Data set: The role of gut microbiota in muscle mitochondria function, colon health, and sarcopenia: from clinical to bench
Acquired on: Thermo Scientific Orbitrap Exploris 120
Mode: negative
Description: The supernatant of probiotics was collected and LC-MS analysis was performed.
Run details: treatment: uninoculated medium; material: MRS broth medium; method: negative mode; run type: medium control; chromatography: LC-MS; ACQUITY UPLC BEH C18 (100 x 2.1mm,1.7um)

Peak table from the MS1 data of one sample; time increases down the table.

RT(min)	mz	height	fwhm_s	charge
1.10	258.1	3.1e5	18	-
1.10	386.1	7.2e4	5	-
1.11	167.1	7.6e5	11	-
1.11	155.0	2.9e5	15	-
1.11	869.5	1.7e5	11	1
1.11	1020.5	1.2e5	4	-
1.11	431.2	1.1e5	20	-
1.11	316.1	1.0e5	5	-
1.11	134.0	7.2e4	3	-
1.12	402.1	6.4e5	4	-
1.12	953.5	2.1e5	12	1
1.12	406.1	2.0e5	6	-
1.12	418.1	1.3e5	8	-
1.12	94.0	1.3e5	14	-
1.12	388.1	7.8e4	9	-
1.13	498.3	5.4e5	10	-
1.13	434.1	4.6e5	5	-
1.13	392.1	2.7e5	5	-
1.13	356.2	1.9e5	4	-
1.13	74.0	1.7e5	5	-
1.13	912.5	1.4e5	11	-
1.13	371.1	1.0e5	8	-
1.13	421.1	9.9e4	9	-
1.13	469.1	5.9e4	9	-
1.14	383.1	1.8e6	8	1
1.14	350.1	9.0e5	7	-
1.14	208.1	3.1e5	7	-
1.14	138.0	3.1e5	9	-
1.14	505.2	2.4e5	6	-
1.14	457.1	2.2e5	5	-
1.14	272.2	1.7e5	9	-
1.14	366.1	1.3e5	7	-
1.14	997.5	1.2e5	7	-
1.14	416.1	1.0e5	6	-
1.15	381.1	2.4e5	8	-
1.15	353.1	1.9e5	11	1
1.15	339.1	1.3e5	16	-
1.15	472.1	5.5e4	6	-
1.16	309.1	1.6e6	9	-
1.16	188.0	4.6e5	8	-
